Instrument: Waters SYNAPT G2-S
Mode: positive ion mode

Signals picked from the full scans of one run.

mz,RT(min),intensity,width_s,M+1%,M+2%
236.937,0.32,7.7e2,17,-,-
160.964,0.32,2.6e2,17,-,-
142.967,0.40,3.9e2,13,-,-
207.986,0.40,1.6e2,13,-,-
242.014,0.77,1.9e3,12,-,-
158.913,0.77,1.8e3,17,-,-
227.065,0.77,1.6e3,17,-,-
241.030,0.77,9.0e2,28,-,-
142.939,0.85,1.5e3,17,-,-
313.063,0.91,1.9e3,17,-,-
223.938,0.91,8.6e2,12,-,-
159.029,0.91,4.4e2,28,-,-
231.145,0.99,1.9e3,28,-,-
248.149,0.99,1.8e3,25,-,-
353.084,0.99,1.7e3,23,-,-
172.097,0.99,1.6e3,33,-,-
250.038,0.99,1.5e3,17,-,-
230.981,0.99,1.3e3,12,-,-
340.102,0.99,1.3e3,15,-,-
245.097,0.99,1.2e3,20,-,-
354.129,0.99,8.7e2,15,-,-
262.092,0.99,8.1e2,33,-,-
197.005,0.99,8.1e2,16,-,-
173.961,0.99,5.8e2,23,-,-
184.108,1.05,1.6e3,25,-,-
312.062,1.05,1.5e3,16,-,-
137.060,1.05,1.4e3,36,-,-
222.073,1.05,1.4e3,28,-,-
238.093,1.05,1.4e3,15,-,-
168.029,1.05,1.2e3,20,-,-
121.077,1.05,1.0e3,20,-,-
229.098,1.05,1.0e3,16,-,-
227.102,1.05,9.9e2,20,-,-
297.107,1.05,7.8e2,20,-,-
184.075,1.05,6.4e2,23,-,-
186.991,1.05,6.3e2,20,-,-
298.055,1.05,6.2e2,15,-,-
341.026,1.05,5.6e2,32,-,-
170.062,1.05,5.6e2,16,-,-
405.106,1.05,4.4e2,20,-,-
